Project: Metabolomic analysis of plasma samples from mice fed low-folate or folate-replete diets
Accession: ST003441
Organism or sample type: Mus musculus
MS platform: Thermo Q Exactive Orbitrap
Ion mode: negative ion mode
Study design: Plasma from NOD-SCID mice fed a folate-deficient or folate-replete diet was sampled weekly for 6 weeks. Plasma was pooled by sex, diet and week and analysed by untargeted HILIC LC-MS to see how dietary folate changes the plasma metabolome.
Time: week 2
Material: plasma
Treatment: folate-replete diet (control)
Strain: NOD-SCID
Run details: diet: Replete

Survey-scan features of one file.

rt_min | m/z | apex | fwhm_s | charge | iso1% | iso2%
9.18 | 91.778 | 6.1e4 | 34 | - | - | -
9.18 | 127.021 | 6.0e4 | 15 | - | - | -
9.18 | 204.056 | 6.0e4 | 17 | - | - | -
9.18 | 256.990 | 4.9e4 | 7 | - | - | -
9.18 | 175.829 | 4.5e4 | 8 | - | - | -
9.18 | 247.064 | 4.4e4 | 7 | - | - | -
9.20 | 205.053 | 2.0e5 | 17 | - | - | -
9.20 | 99.009 | 1.9e5 | 8 | - | - | -
9.20 | 370.114 | 1.3e5 | 34 | - | - | -
9.20 | 218.806 | 1.1e5 | 12 | - | - | -
9.20 | 390.145 | 8.7e4 | 16 | - | - | -
9.20 | 265.020 | 8.5e4 | 15 | - | - | -
9.20 | 187.042 | 6.5e4 | 13 | - | - | -
9.20 | 222.805 | 6.1e4 | 12 | - | - | -
9.20 | 180.067 | 6.1e4 | 13 | - | - | -
9.20 | 205.160 | 5.9e4 | 92 | - | - | -
9.20 | 553.163 | 4.0e4 | 16 | - | - | -
9.22 | 302.136 | 4.5e5 | 14 | - | - | -
9.22 | 554.160 | 2.9e5 | 27 | - | - | -
9.22 | 239.023 | 1.5e5 | 19 | - | - | -
9.22 | 118.981 | 1.4e5 | 18 | - | - | -
9.22 | 556.160 | 1.3e5 | 22 | - | - | -
9.22 | 427.073 | 9.8e4 | 15 | - | - | -
9.22 | 324.119 | 7.9e4 | 12 | - | - | -
9.22 | 633.135 | 7.0e4 | 8 | - | - | -
9.22 | 334.106 | 5.0e4 | 8 | - | - | -
9.22 | 335.063 | 4.1e4 | 8 | - | - | -
9.24 | 138.020 | 1.8e5 | 58 | - | - | -
9.24 | 347.076 | 1.0e5 | 9 | - | - | -
9.24 | 523.061 | 6.6e4 | 23 | - | - | -
9.24 | 329.097 | 6.5e4 | 6 | - | - | -
9.24 | 249.047 | 5.8e4 | 7 | - | - | -
9.24 | 232.083 | 5.8e4 | 9 | - | - | -
9.24 | 111.020 | 4.9e4 | 72 | - | - | -
9.24 | 470.084 | 4.5e4 | 21 | - | - | -
9.24 | 336.099 | 4.4e4 | 8 | - | - | -
9.24 | 217.812 | 4.4e4 | 12 | - | - | -
9.24 | 285.027 | 3.5e4 | 6 | - | - | -
9.25 | 239.065 | 3.4e5 | 8 | - | - | -
9.25 | 535.157 | 2.7e5 | 9 | 1 | 22 | -
9.25 | 227.065 | 1.2e5 | 9 | - | - | -
9.25 | 280.926 | 1.1e5 | 7 | - | - | -
9.25 | 145.110 | 8.2e4 | 9 | - | - | -
9.25 | 331.125 | 8.0e4 | 6 | - | - | -
9.25 | 215.056 | 6.7e4 | 29 | - | - | -
9.25 | 294.014 | 6.4e4 | 5 | - | - | -
9.25 | 282.924 | 5.6e4 | 8 | - | - | -
9.27 | 181.029 | 4.2e5 | 13 | - | - | -
9.27 | 367.082 | 2.6e5 | 14 | - | - | -
9.27 | 495.165 | 2.2e5 | 8 | - | - | -
9.27 | 300.121 | 2.1e5 | 13 | - | - | -
9.27 | 288.076 | 1.7e5 | 8 | - | - | -
9.27 | 322.114 | 1.7e5 | 9 | - | - | -
9.27 | 549.057 | 1.3e5 | 14 | - | - | -
9.27 | 145.051 | 8.3e4 | 19 | - | - | -
9.27 | 242.052 | 7.4e4 | 10 | - | - | -
9.27 | 278.929 | 7.2e4 | 12 | - | - | -
9.27 | 649.218 | 6.9e4 | 7 | - | - | -
9.27 | 213.050 | 6.7e4 | 9 | - | - | -
9.27 | 261.055 | 6.6e4 | 7 | - | - | -
9.27 | 475.166 | 5.9e4 | 5 | - | - | -
9.27 | 88.004 | 5.6e4 | 37 | - | - | -
9.27 | 367.070 | 5.2e4 | 5 | - | - | -
9.27 | 402.166 | 4.6e4 | 8 | - | - | -
9.27 | 141.020 | 4.2e4 | 25 | - | - | -
9.29 | 203.021 | 3.7e5 | 9 | - | - | -
9.29 | 356.151 | 3.3e5 | 10 | 1 | 18 | -
9.29 | 360.012 | 3.3e5 | 14 | - | - | -
9.29 | 481.165 | 3.0e5 | 8 | 1 | 26 | -
9.29 | 187.073 | 2.6e5 | 9 | - | - | -
9.29 | 333.112 | 1.7e5 | 8 | - | - | -
9.29 | 187.109 | 1.6e5 | 12 | - | - | -
9.29 | 403.103 | 1.5e5 | 7 | - | - | -
9.29 | 459.170 | 1.4e5 | 8 | - | - | -
9.29 | 205.018 | 1.3e5 | 9 | - | - | -
9.29 | 276.064 | 1.2e5 | 10 | - | - | -
9.29 | 231.099 | 9.5e4 | 20 | - | - | -
9.29 | 534.161 | 8.2e4 | 7 | - | - | -
9.29 | 529.059 | 7.7e4 | 9 | - | - | -
9.29 | 159.078 | 7.4e4 | 7 | - | - | -
9.29 | 227.104 | 6.9e4 | 14 | - | - | -
9.29 | 260.078 | 6.4e4 | 10 | - | - | -
9.29 | 371.073 | 6.2e4 | 5 | - | - | -
9.29 | 871.595 | 5.5e4 | 9 | - | - | -
9.29 | 189.077 | 5.2e4 | 41 | - | - | -
9.29 | 180.088 | 3.5e4 | 7 | - | - | -
9.31 | 329.088 | 2.2e5 | 8 | - | - | -
9.31 | 108.013 | 1.6e5 | 9 | - | - | -
9.31 | 238.987 | 1.5e5 | 16 | - | - | -
9.31 | 385.093 | 1.4e5 | 9 | - | - | -
9.31 | 281.028 | 1.0e5 | 12 | - | - | -
9.31 | 183.018 | 9.7e4 | 14 | - | - | -
9.31 | 475.148 | 7.5e4 | 7 | - | - | -
9.31 | 101.072 | 7.2e4 | 10 | - | - | -
9.31 | 866.561 | 7.0e4 | 59 | - | - | -
9.31 | 888.123 | 6.2e4 | 14 | - | - | -
9.31 | 457.168 | 4.8e4 | 7 | - | - | -
9.31 | 329.079 | 4.5e4 | 9 | - | - | -
9.31 | 84.046 | 4.2e4 | 6 | - | - | -
9.31 | 82.030 | 3.7e4 | 22 | - | - | -
9.31 | 153.092 | 3.5e4 | 41 | - | - | -
9.33 | 382.049 | 4.2e5 | 9 | 1 | 7 | -
9.33 | 109.041 | 3.3e5 | 12 | - | - | -
9.33 | 202.073 | 2.6e5 | 9 | - | - | -
9.33 | 188.104 | 1.8e5 | 8 | - | - | -
9.33 | 438.985 | 1.2e5 | 13 | - | - | -
9.33 | 458.126 | 1.1e5 | 8 | - | - | -
9.33 | 95.976 | 9.5e4 | 7 | - | - | -
9.33 | 503.147 | 8.2e4 | 9 | - | - | -
9.33 | 291.131 | 7.6e4 | 6 | - | - | -
9.33 | 175.062 | 7.5e4 | 44 | - | - | -
9.33 | 203.057 | 7.4e4 | 13 | - | - | -
9.33 | 152.036 | 7.0e4 | 13 | - | - | -
9.33 | 239.060 | 5.6e4 | 27 | - | - | -
9.33 | 208.986 | 5.2e4 | 22 | - | - | -
9.33 | 213.077 | 3.7e4 | 74 | - | - | -
9.35 | 335.096 | 4.1e5 | 24 | - | - | -
9.35 | 432.130 | 2.7e5 | 7 | - | - | -
9.35 | 460.111 | 2.4e5 | 7 | - | - | -
9.35 | 125.036 | 2.1e5 | 12 | - | - | -
9.35 | 308.033 | 1.2e5 | 9 | - | - | -
9.35 | 145.098 | 1.0e5 | 14 | - | - | -
9.35 | 181.967 | 8.0e4 | 7 | - | - | -
9.35 | 482.093 | 7.4e4 | 17 | - | - | -
9.35 | 264.161 | 7.4e4 | 34 | - | - | -
9.35 | 586.053 | 5.6e4 | 12 | - | - | -
9.35 | 183.103 | 4.7e4 | 48 | - | - | -
9.35 | 100.041 | 4.3e4 | 60 | - | - | -
9.35 | 184.062 | 4.2e4 | 43 | - | - | -
9.35 | 476.084 | 4.1e4 | 6 | - | - | -
9.35 | 168.016 | 3.8e4 | 8 | - | - | -
9.37 | 175.025 | 3.6e5 | 16 | - | - | -
9.37 | 127.898 | 2.2e5 | 79 | - | - | -
9.37 | 259.013 | 1.9e5 | 31 | - | - | -
9.37 | 142.999 | 1.8e5 | 14 | - | - | -
9.37 | 492.121 | 1.1e5 | 13 | - | - | -
9.37 | 434.125 | 1.0e5 | 10 | - | - | -
9.37 | 438.116 | 7.4e4 | 8 | - | - | -
9.37 | 607.108 | 7.3e4 | 6 | - | - | -
9.37 | 299.098 | 5.0e4 | 23 | - | - | -
9.37 | 185.082 | 4.9e4 | 88 | - | - | -
9.37 | 508.004 | 4.0e4 | 7 | - | - | -
9.39 | 124.012 | 4.6e5 | 16 | 1 | 9 | -
9.39 | 124.003 | 4.2e5 | 6 | - | - | -
9.39 | 79.957 | 3.9e5 | 7 | - | - | -
9.39 | 439.056 | 2.5e5 | 8 | - | - | -
9.39 | 124.001 | 1.7e5 | 6 | - | - | -
9.39 | 123.970 | 1.6e5 | 8 | - | - | -
9.39 | 529.159 | 8.9e4 | 15 | - | - | -
9.39 | 158.127 | 6.8e4 | 27 | - | - | -
9.39 | 270.077 | 6.6e4 | 8 | - | - | -
9.39 | 169.087 | 5.9e4 | 37 | - | - | -
9.39 | 229.072 | 4.3e4 | 39 | - | - | -
9.39 | 227.093 | 3.9e4 | 66 | - | - | -
9.39 | 419.997 | 3.7e4 | 13 | - | - | -
9.39 | 307.067 | 3.7e4 | 9 | - | - | -
9.39 | 270.998 | 3.7e4 | 8 | - | - | -
9.39 | 169.124 | 3.6e4 | 14 | - | - | -
9.39 | 185.046 | 3.5e4 | 19 | - | - | -
9.41 | 174.017 | 1.8e5 | 15 | - | - | -
9.41 | 140.072 | 9.3e4 | 92 | - | - | -
9.41 | 417.061 | 7.1e4 | 8 | - | - | -
9.41 | 433.039 | 5.4e4 | 6 | - | - | -
9.41 | 95.025 | 5.1e4 | 15 | - | - | -
9.41 | 455.030 | 4.5e4 | 5 | - | - | -
9.41 | 215.093 | 4.4e4 | 57 | - | - | -
9.41 | 337.091 | 4.2e4 | 17 | - | - | -
9.41 | 113.061 | 4.0e4 | 73 | - | - | -
9.41 | 154.088 | 3.6e4 | 69 | - | - | -
9.43 | 418.001 | 2.6e5 | 15 | - | - | -
9.43 | 87.045 | 2.4e5 | 15 | - | - | -
9.43 | 668.032 | 4.4e4 | 10 | - | - | -
9.43 | 166.994 | 4.0e4 | 70 | - | - | -
9.45 | 218.067 | 1.8e5 | 10 | - | - | -
9.45 | 396.007 | 1.2e5 | 13 | - | - | -
9.45 | 311.110 | 1.0e5 | 14 | - | - | -
9.45 | 749.086 | 8.8e4 | 9 | - | - | -
9.45 | 646.051 | 7.7e4 | 10 | - | - | -
9.45 | 591.139 | 6.6e4 | 9 | - | - | -
9.45 | 485.026 | 5.5e4 | 13 | - | - | -
9.47 | 121.030 | 4.7e5 | 90 | - | - | -
9.47 | 304.071 | 3.8e5 | 19 | 1 | 11 | -
9.47 | 113.036 | 3.3e5 | 14 | 1 | 7 | -
9.47 | 499.052 | 3.0e5 | 9 | - | - | -
9.47 | 486.023 | 1.8e5 | 15 | 1 | 29 | -
9.47 | 173.046 | 1.6e5 | 40 | - | - | -
9.47 | 624.069 | 1.6e5 | 7 | - | - | -
9.47 | 543.017 | 1.4e5 | 13 | - | - | -
9.47 | 793.049 | 8.0e4 | 8 | - | - | -
9.47 | 123.057 | 6.6e4 | 147 | - | - | -
9.47 | 409.100 | 6.4e4 | 16 | - | - | -
9.47 | 396.020 | 6.3e4 | 9 | - | - | -
9.47 | 648.077 | 5.9e4 | 9 | - | - | -
9.47 | 896.083 | 5.6e4 | 7 | - | - | -
9.47 | 411.984 | 5.6e4 | 13 | - | - | -
9.47 | 259.058 | 5.5e4 | 10 | - | - | -
9.47 | 201.077 | 4.7e4 | 81 | - | - | -
9.49 | 521.034 | 2.3e5 | 12 | 1 | 14 | 25
9.49 | 125.005 | 2.2e5 | 17 | - | - | -
9.49 | 123.971 | 1.7e5 | 16 | - | - | -
